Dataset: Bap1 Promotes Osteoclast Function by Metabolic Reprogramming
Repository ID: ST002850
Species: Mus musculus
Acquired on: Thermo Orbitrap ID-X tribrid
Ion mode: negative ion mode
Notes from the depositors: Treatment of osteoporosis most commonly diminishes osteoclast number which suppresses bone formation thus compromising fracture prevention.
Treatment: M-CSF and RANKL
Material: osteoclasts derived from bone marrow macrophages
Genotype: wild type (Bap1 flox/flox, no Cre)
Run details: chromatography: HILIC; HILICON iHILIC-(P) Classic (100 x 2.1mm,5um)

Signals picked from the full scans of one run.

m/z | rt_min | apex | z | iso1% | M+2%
114.056 | 10.77 | 8.6e3 | - | - | -
88.004 | 10.77 | 8.5e3 | - | - | -
97.041 | 10.77 | 7.7e3 | - | - | -
126.905 | 10.80 | 9.0e3 | - | - | -
82.030 | 10.80 | 7.1e3 | - | - | -
78.959 | 10.86 | 5.4e3 | - | - | -
141.030 | 10.86 | 2.2e3 | - | - | -
414.859 | 10.86 | 2.2e3 | - | - | -
75.009 | 10.90 | 2.8e4 | - | - | -
112.052 | 10.90 | 2.3e4 | - | - | -
123.902 | 10.90 | 1.8e4 | - | - | -
116.928 | 10.90 | 1.7e4 | - | - | -
116.035 | 10.90 | 1.5e4 | - | - | -
114.020 | 10.90 | 6.4e3 | - | - | -
119.035 | 10.90 | 2.7e3 | - | - | -
96.970 | 10.93 | 1.9e4 | - | - | -
115.051 | 10.93 | 1.1e4 | - | - | -
82.041 | 10.93 | 1.1e4 | - | - | -
235.954 | 10.93 | 6.6e3 | - | - | -
122.025 | 10.93 | 4.5e3 | - | - | -
548.868 | 10.93 | 4.5e3 | - | - | -
212.913 | 10.93 | 3.4e3 | - | - | -
416.866 | 10.93 | 2.8e3 | - | - | -
174.962 | 10.93 | 2.4e3 | - | - | -
93.009 | 10.96 | 3.6e4 | - | - | -
91.040 | 10.96 | 1.5e4 | - | - | -
91.030 | 10.96 | 1.5e4 | - | - | -
88.004 | 10.96 | 9.3e3 | - | - | -
90.010 | 10.96 | 7.5e3 | - | - | -
100.004 | 10.96 | 2.5e3 | - | - | -
124.007 | 10.96 | 2.2e3 | - | - | -
592.829 | 10.96 | 1.8e3 | - | - | -
159.103 | 10.96 | 1.8e3 | - | - | -
121.041 | 10.99 | 1.8e4 | - | - | -
87.004 | 10.99 | 2.4e3 | - | - | -
115.076 | 10.99 | 1.8e3 | - | - | -
151.040 | 10.99 | 1.6e3 | - | - | -
83.025 | 11.02 | 3.6e4 | - | - | -
99.020 | 11.02 | 2.5e4 | - | - | -
95.980 | 11.02 | 9.6e3 | - | - | -
114.936 | 11.02 | 6.0e3 | - | - | -
173.497 | 11.02 | 4.0e3 | - | - | -
125.024 | 11.02 | 3.4e3 | - | - | -
159.066 | 11.02 | 2.8e3 | - | - | -
108.045 | 11.02 | 2.7e3 | - | - | -
140.035 | 11.02 | 2.3e3 | - | - | -
274.916 | 11.02 | 2.2e3 | - | - | -
156.041 | 11.02 | 1.9e3 | - | - | -
105.936 | 11.06 | 7.8e3 | - | - | -
86.975 | 11.06 | 7.1e3 | - | - | -
93.019 | 11.06 | 3.4e3 | - | - | -
156.950 | 11.09 | 2.7e3 | - | - | -
116.035 | 11.12 | 1.6e4 | - | - | -
135.045 | 11.12 | 9.9e3 | - | - | -
137.036 | 11.12 | 4.0e3 | - | - | -
398.825 | 11.12 | 3.7e3 | - | - | -
129.030 | 11.12 | 3.6e3 | - | - | -
174.961 | 11.12 | 3.4e3 | - | - | -
147.946 | 11.12 | 2.2e3 | - | - | -
133.052 | 11.12 | 2.0e3 | - | - | -
374.878 | 11.12 | 1.8e3 | - | - | -
91.040 | 11.15 | 1.4e4 | - | - | -
130.051 | 11.15 | 8.5e3 | - | - | -
172.958 | 11.15 | 7.3e3 | - | - | -
234.936 | 11.15 | 6.6e3 | - | - | -
110.025 | 11.15 | 4.5e3 | - | - | -
570.848 | 11.15 | 3.0e3 | - | - | -
436.840 | 11.15 | 2.3e3 | - | - | -
258.882 | 11.15 | 2.0e3 | - | - | -
592.830 | 11.15 | 1.8e3 | - | - | -
232.925 | 11.15 | 1.7e3 | - | - | -
148.052 | 11.15 | 1.6e3 | - | - | -
87.009 | 11.18 | 1.6e4 | - | - | -
101.025 | 11.18 | 1.6e4 | - | - | -
96.960 | 11.18 | 1.0e4 | - | - | -
91.022 | 11.18 | 5.9e3 | - | - | -
195.906 | 11.18 | 2.9e3 | - | - | -
256.906 | 11.18 | 2.2e3 | - | - | -
236.106 | 11.18 | 2.2e3 | - | - | -
199.134 | 11.18 | 2.1e3 | - | - | -
157.052 | 11.18 | 1.9e3 | - | - | -
96.970 | 11.22 | 1.8e4 | - | - | -
134.047 | 11.22 | 1.7e4 | - | - | -
126.905 | 11.22 | 8.6e3 | - | - | -
93.019 | 11.22 | 4.1e3 | - | - | -
145.051 | 11.22 | 3.1e3 | - | - | -
272.883 | 11.22 | 2.0e3 | - | - | -
172.063 | 11.22 | 1.6e3 | - | - | -
89.024 | 11.25 | 3.6e4 | - | - | -
94.982 | 11.25 | 2.1e3 | - | - | -
135.056 | 11.25 | 1.7e3 | - | - | -
99.020 | 11.28 | 2.4e4 | - | - | -
91.040 | 11.28 | 1.6e4 | - | - | -
115.051 | 11.28 | 1.3e4 | - | - | -
114.936 | 11.28 | 4.7e3 | - | - | -
156.950 | 11.28 | 2.3e3 | - | - | -
83.025 | 11.31 | 3.7e4 | - | - | -
98.025 | 11.31 | 3.0e4 | - | - | -
101.024 | 11.31 | 1.9e4 | 1 | 6 | -
111.020 | 11.31 | 1.0e4 | - | - | -
113.036 | 11.31 | 8.9e3 | - | - | -
526.885 | 11.31 | 2.3e3 | - | - | -
151.051 | 11.31 | 2.2e3 | - | - | -
132.020 | 11.31 | 2.2e3 | - | - | -
112.986 | 11.34 | 4.3e4 | - | - | -
89.025 | 11.34 | 3.6e4 | 1 | 4 | 4
88.004 | 11.34 | 8.8e3 | - | - | -
126.905 | 11.34 | 8.3e3 | - | - | -
96.977 | 11.34 | 6.1e3 | - | - | -
86.025 | 11.34 | 4.5e3 | - | - | -
199.098 | 11.34 | 1.8e3 | - | - | -
494.844 | 11.34 | 1.6e3 | - | - | -
121.041 | 11.38 | 1.8e4 | - | - | -
78.959 | 11.38 | 4.4e3 | - | - | -
107.934 | 11.38 | 4.1e3 | - | - | -
120.057 | 11.38 | 3.4e3 | - | - | -
112.052 | 11.44 | 2.2e4 | - | - | -
87.009 | 11.44 | 2.1e4 | - | - | -
91.040 | 11.44 | 1.5e4 | - | - | -
171.103 | 11.44 | 5.2e3 | - | - | -
147.030 | 11.44 | 2.9e3 | - | - | -
570.848 | 11.44 | 2.8e3 | - | - | -
592.831 | 11.44 | 2.0e3 | - | - | -
149.047 | 11.44 | 1.8e3 | - | - | -
126.020 | 11.44 | 1.8e3 | - | - | -
278.887 | 11.44 | 1.7e3 | - | - | -
123.902 | 11.47 | 1.7e4 | - | - | -
101.025 | 11.47 | 1.5e4 | - | - | -
115.051 | 11.47 | 1.3e4 | - | - | -
82.041 | 11.47 | 1.1e4 | - | - | -
216.925 | 11.47 | 9.3e3 | - | - | -
394.885 | 11.47 | 7.7e3 | - | - | -
416.867 | 11.47 | 6.1e3 | - | - | -
94.993 | 11.47 | 5.1e3 | - | - | -
90.971 | 11.47 | 3.3e3 | - | - | -
85.004 | 11.47 | 3.1e3 | - | - | -
120.067 | 11.47 | 3.0e3 | - | - | -
94.983 | 11.47 | 2.3e3 | - | - | -
478.792 | 11.47 | 2.3e3 | - | - | -
156.951 | 11.47 | 2.0e3 | - | - | -
274.887 | 11.47 | 1.7e3 | - | - | -
614.812 | 11.47 | 1.7e3 | - | - | -
89.024 | 11.51 | 3.8e4 | - | - | -
144.975 | 11.51 | 3.4e4 | - | - | -
91.030 | 11.51 | 1.4e4 | - | - | -
155.002 | 11.51 | 1.2e4 | - | - | -
118.041 | 11.51 | 3.3e3 | - | - | -
101.061 | 11.51 | 2.4e3 | - | - | -
130.087 | 11.54 | 2.5e4 | - | - | -
125.036 | 11.54 | 3.9e3 | - | - | -
438.848 | 11.54 | 2.0e3 | - | - | -
460.831 | 11.57 | 1.9e3 | - | - | -
116.072 | 11.60 | 1.2e4 | - | - | -
96.978 | 11.60 | 6.2e3 | - | - | -
78.959 | 11.60 | 4.0e3 | - | - | -
256.960 | 11.60 | 3.0e3 | - | - | -
154.051 | 11.60 | 2.1e3 | - | - | -
98.025 | 11.63 | 2.7e4 | - | - | -
157.087 | 11.63 | 3.2e3 | - | - | -
159.066 | 11.63 | 3.0e3 | - | - | -
327.309 | 11.63 | 2.0e3 | - | - | -
256.918 | 11.63 | 1.7e3 | - | - | -
218.921 | 11.67 | 1.1e4 | - | - | -
278.942 | 11.67 | 7.3e3 | - | - | -
236.931 | 11.70 | 6.6e3 | - | - | -
258.913 | 11.73 | 2.6e4 | - | - | -
324.885 | 11.73 | 7.5e3 | - | - | -
430.851 | 11.73 | 6.8e3 | - | - | -
426.847 | 11.73 | 4.8e3 | - | - | -
340.916 | 11.73 | 4.7e3 | - | - | -
140.978 | 11.76 | 4.6e4 | - | - | -
128.980 | 11.76 | 2.8e4 | - | - | -
100.984 | 11.76 | 1.2e4 | - | - | -
567.825 | 11.76 | 6.7e3 | - | - | -
320.886 | 11.76 | 6.4e3 | - | - | -
758.744 | 11.76 | 5.8e3 | - | - | -
298.906 | 11.76 | 5.3e3 | - | - | -
122.965 | 11.76 | 5.2e3 | - | - | -
521.825 | 11.76 | 5.0e3 | - | - | -
430.847 | 11.76 | 3.7e3 | - | - | -
388.888 | 11.78 | 3.1e4 | - | - | -
824.715 | 11.78 | 2.8e4 | - | - | -
652.792 | 11.78 | 2.4e4 | 1 | 42 | 52
588.830 | 11.78 | 2.4e4 | - | - | -
359.892 | 11.78 | 2.1e4 | - | - | -
559.817 | 11.78 | 2.1e4 | - | - | -
484.853 | 11.78 | 2.0e4 | - | - | -
168.962 | 11.78 | 2.0e4 | - | - | -
228.927 | 11.78 | 1.9e4 | - | - | -
368.382 | 11.78 | 1.6e4 | 2 | 34 | -
579.805 | 11.78 | 1.4e4 | - | - | -
396.903 | 11.78 | 1.3e4 | - | - | -
378.922 | 11.78 | 1.3e4 | - | - | -
600.818 | 11.78 | 1.2e4 | - | - | -
399.883 | 11.78 | 1.2e4 | - | - | -
453.852 | 11.78 | 1.1e4 | - | - | -
356.903 | 11.78 | 1.1e4 | - | - | -
295.405 | 11.78 | 1.1e4 | - | - | -
401.368 | 11.78 | 1.0e4 | - | - | -
144.978 | 11.78 | 9.6e3 | - | - | -
468.858 | 11.78 | 9.5e3 | - | - | -
758.758 | 11.78 | 8.8e3 | - | - | -
429.888 | 11.78 | 8.2e3 | - | - | -
620.816 | 11.78 | 7.5e3 | - | - | -
628.821 | 11.78 | 7.3e3 | - | - | -
393.864 | 11.78 | 7.2e3 | - | - | -
694.793 | 11.78 | 7.2e3 | - | - | -
348.894 | 11.78 | 7.1e3 | - | - | -
706.785 | 11.78 | 6.6e3 | - | - | -
738.761 | 11.78 | 5.7e3 | - | - | -
124.983 | 11.78 | 5.6e3 | - | - | -
343.921 | 11.78 | 5.2e3 | - | - | -
425.899 | 11.78 | 4.5e3 | - | - | -
134.973 | 11.78 | 4.1e3 | - | - | -
536.817 | 11.78 | 4.0e3 | - | - | -
446.846 | 11.78 | 3.9e3 | - | - | -
613.302 | 11.78 | 3.6e3 | - | - | -
127.001 | 11.81 | 4.7e4 | - | - | -
128.980 | 11.81 | 4.5e4 | - | - | -
718.765 | 11.81 | 4.5e4 | 1 | 13 | -
522.867 | 11.81 | 4.4e4 | 1 | 13 | -
293.920 | 11.81 | 4.3e4 | - | - | -
392.939 | 11.81 | 4.0e4 | - | - | -
314.900 | 11.81 | 3.9e4 | - | - | -
253.927 | 11.81 | 3.9e4 | - | - | -
522.860 | 11.81 | 3.6e4 | 1 | 16 | -
163.994 | 11.81 | 3.4e4 | - | - | -
824.730 | 11.81 | 3.4e4 | 1 | 16 | -
237.932 | 11.81 | 3.3e4 | - | - | -
588.838 | 11.81 | 3.2e4 | - | - | -
362.890 | 11.81 | 3.2e4 | - | - | -
458.912 | 11.81 | 3.2e4 | - | - | -
359.890 | 11.81 | 2.8e4 | - | - | -
718.753 | 11.81 | 2.5e4 | - | - | -
348.387 | 11.81 | 2.5e4 | 2 | 29 | -
401.869 | 11.81 | 2.5e4 | - | - | -
227.948 | 11.81 | 2.4e4 | - | - | -
368.384 | 11.81 | 2.3e4 | 2 | 23 | -
652.782 | 11.81 | 2.3e4 | 1 | 44 | -
206.950 | 11.81 | 2.2e4 | - | - | -
402.882 | 11.81 | 2.1e4 | - | - | -
484.847 | 11.81 | 2.1e4 | - | - | -
579.813 | 11.81 | 2.0e4 | - | - | -
232.966 | 11.81 | 2.0e4 | - | - | -
230.948 | 11.81 | 2.0e4 | - | - | -
559.809 | 11.81 | 1.9e4 | - | - | -
146.980 | 11.81 | 1.9e4 | - | - | -
250.940 | 11.81 | 1.7e4 | - | - | -
399.885 | 11.81 | 1.7e4 | - | - | -
628.831 | 11.81 | 1.7e4 | - | - | -
168.973 | 11.81 | 1.7e4 | - | - | -
665.782 | 11.81 | 1.6e4 | - | - | -
102.990 | 11.81 | 1.6e4 | - | - | -
203.987 | 11.81 | 1.5e4 | - | - | -
166.962 | 11.81 | 1.5e4 | - | - | -
507.833 | 11.81 | 1.5e4 | - | - | -
338.929 | 11.81 | 1.5e4 | - | - | -
673.798 | 11.81 | 1.4e4 | - | - | -
248.961 | 11.81 | 1.4e4 | - | - | -
498.905 | 11.81 | 1.4e4 | - | - | -
685.778 | 11.81 | 1.3e4 | - | - | -
498.899 | 11.81 | 1.3e4 | - | - | -
319.935 | 11.81 | 1.3e4 | - | - | -
335.905 | 11.81 | 1.2e4 | - | - | -
453.848 | 11.81 | 1.2e4 | - | - | -
665.772 | 11.81 | 1.2e4 | - | - | -
309.951 | 11.81 | 1.1e4 | - | - | -
226.979 | 11.81 | 1.0e4 | - | - | -
465.858 | 11.81 | 9.9e3 | - | - | -
80.012 | 11.81 | 9.8e3 | - | - | -
166.963 | 11.81 | 9.1e3 | - | - | -
567.833 | 11.81 | 9.1e3 | - | - | -
620.806 | 11.81 | 8.4e3 | - | - | -
632.795 | 11.81 | 8.4e3 | - | - | -
444.897 | 11.81 | 8.3e3 | - | - | -
180.926 | 11.81 | 7.3e3 | - | - | -
68.089 | 11.81 | 6.6e3 | - | - | -
441.897 | 11.81 | 6.4e3 | - | - | -
312.914 | 11.81 | 6.1e3 | - | - | -
199.955 | 11.81 | 5.7e3 | - | - | -
68.090 | 11.81 | 4.3e3 | - | - | -
550.861 | 11.81 | 3.7e3 | - | - | -
152.978 | 11.81 | 3.6e3 | - | - | -
82.975 | 11.81 | 3.3e3 | - | - | -
352.946 | 11.84 | 4.0e4 | - | - | -
334.891 | 11.84 | 3.8e4 | - | - | -
269.959 | 11.84 | 3.4e4 | - | - | -
122.966 | 11.84 | 3.2e4 | - | - | -
125.981 | 11.84 | 3.2e4 | - | - | -
124.002 | 11.84 | 2.4e4 | - | - | -
343.896 | 11.84 | 2.1e4 | - | - | -
173.495 | 11.84 | 1.9e4 | - | - | -
81.991 | 11.84 | 1.8e4 | - | - | -
458.907 | 11.84 | 1.8e4 | - | - | -
392.936 | 11.84 | 1.6e4 | - | - | -
335.930 | 11.84 | 1.4e4 | - | - | -
211.953 | 11.84 | 1.4e4 | - | - | -
188.935 | 11.84 | 1.4e4 | - | - | -
91.030 | 11.84 | 1.2e4 | - | - | -
564.877 | 11.84 | 1.1e4 | - | - | -
131.968 | 11.84 | 9.9e3 | - | - | -
162.964 | 11.84 | 9.3e3 | - | - | -
302.920 | 11.84 | 8.2e3 | - | - | -
564.868 | 11.84 | 8.1e3 | - | - | -
109.986 | 11.84 | 8.0e3 | - | - | -
468.852 | 11.84 | 7.7e3 | - | - | -
286.891 | 11.84 | 5.9e3 | - | - | -
375.923 | 11.84 | 5.6e3 | - | - | -
381.881 | 11.84 | 4.8e3 | - | - | -
408.882 | 11.87 | 4.3e4 | - | - | -
562.801 | 11.87 | 4.1e4 | - | - | -
628.764 | 11.87 | 3.3e4 | - | - | -
213.971 | 11.87 | 2.8e4 | - | - | -
355.900 | 11.87 | 2.6e4 | - | - | -
228.958 | 11.87 | 1.8e4 | - | - | -
416.872 | 11.87 | 1.8e4 | - | - | -
604.812 | 11.87 | 1.8e4 | - | - | -
734.727 | 11.87 | 1.7e4 | - | - | -
144.979 | 11.87 | 1.6e4 | - | - | -
229.966 | 11.87 | 1.5e4 | - | - | -
567.804 | 11.87 | 1.5e4 | - | - | -
188.944 | 11.87 | 1.5e4 | - | - | -
98.022 | 11.87 | 1.4e4 | - | - | -
228.939 | 11.87 | 1.2e4 | - | - | -
461.837 | 11.87 | 1.1e4 | - | - | -
162.964 | 11.87 | 1.1e4 | - | - | -
108.007 | 11.87 | 1.1e4 | - | - | -
180.961 | 11.87 | 1.0e4 | - | - | -
409.356 | 11.87 | 8.5e3 | - | - | -
182.005 | 11.87 | 8.2e3 | - | - | -
693.766 | 11.87 | 8.0e3 | - | - | -
526.825 | 11.87 | 7.4e3 | - | - | -
165.973 | 11.87 | 6.6e3 | - | - | -
644.805 | 11.87 | 6.6e3 | - | - | -
118.952 | 11.87 | 6.3e3 | - | - | -
286.925 | 11.87 | 4.9e3 | - | - | -
242.945 | 11.87 | 4.2e3 | - | - | -
270.951 | 11.87 | 3.8e3 | - | - | -
363.859 | 11.90 | 4.0e4 | 1 | 13 | -
498.842 | 11.90 | 3.1e4 | - | - | -
145.979 | 11.90 | 2.8e4 | - | - | -
562.793 | 11.90 | 2.7e4 | - | - | -
538.834 | 11.90 | 2.3e4 | - | - | -
173.497 | 11.90 | 2.3e4 | - | - | -
383.855 | 11.90 | 2.3e4 | - | - | -
266.914 | 11.90 | 2.2e4 | - | - | -
363.888 | 11.90 | 1.9e4 | - | - | -
312.893 | 11.90 | 1.8e4 | - | - | -
166.954 | 11.90 | 1.6e4 | - | - | -
396.874 | 11.90 | 1.5e4 | - | - | -
604.804 | 11.90 | 1.5e4 | - | - | -
840.704 | 11.90 | 1.4e4 | - | - | -
750.712 | 11.90 | 1.4e4 | - | - | -
368.918 | 11.90 | 1.4e4 | - | - | -
734.739 | 11.90 | 1.3e4 | - | - | -
840.689 | 11.90 | 1.3e4 | - | - | -
378.865 | 11.90 | 1.2e4 | - | - | -
288.915 | 11.90 | 1.2e4 | - | - | -
293.899 | 11.90 | 1.2e4 | - | - | -
668.766 | 11.90 | 1.2e4 | - | - | -
269.901 | 11.90 | 1.2e4 | - | - | -
187.934 | 11.90 | 1.1e4 | - | - | -
302.948 | 11.90 | 1.1e4 | - | - | -
163.963 | 11.90 | 1.1e4 | - | - | -
500.827 | 11.90 | 1.1e4 | - | - | -
620.777 | 11.90 | 1.1e4 | - | - | -
359.870 | 11.90 | 1.1e4 | - | - | -
514.880 | 11.90 | 1.0e4 | - | - | -
474.886 | 11.90 | 9.8e3 | - | - | -
371.875 | 11.90 | 9.2e3 | - | - | -
354.904 | 11.90 | 7.5e3 | - | - | -
370.899 | 11.90 | 7.4e3 | - | - | -
262.956 | 11.90 | 7.3e3 | - | - | -
418.858 | 11.90 | 6.8e3 | - | - | -
490.861 | 11.90 | 6.4e3 | - | - | -
280.921 | 11.90 | 5.6e3 | - | - | -
364.876 | 11.90 | 5.3e3 | - | - | -
124.972 | 11.90 | 4.6e3 | - | - | -
285.933 | 11.90 | 4.4e3 | - | - | -
114.980 | 11.93 | 3.6e4 | - | - | -
498.848 | 11.93 | 3.4e4 | - | - | -
246.904 | 11.93 | 3.3e4 | - | - | -
538.783 | 11.93 | 2.7e4 | - | - | -
272.901 | 11.93 | 2.3e4 | - | - | -
448.846 | 11.93 | 2.0e4 | - | - | -
424.828 | 11.93 | 2.0e4 | - | - | -
538.841 | 11.93 | 1.9e4 | - | - | -
644.738 | 11.93 | 1.8e4 | - | - | -
514.822 | 11.93 | 1.5e4 | - | - | -
371.846 | 11.93 | 1.4e4 | 1 | 37 | -
206.929 | 11.93 | 1.4e4 | - | - | -
578.775 | 11.93 | 1.3e4 | - | - | -
200.942 | 11.93 | 1.3e4 | - | - | -
309.894 | 11.93 | 1.3e4 | - | - | -
500.822 | 11.93 | 1.2e4 | - | - | -
260.937 | 11.93 | 1.1e4 | - | - | -
180.932 | 11.93 | 1.1e4 | - | - | -
253.906 | 11.93 | 1.1e4 | - | - | -
554.806 | 11.93 | 1.1e4 | - | - | -
474.881 | 11.93 | 1.1e4 | - | - | -
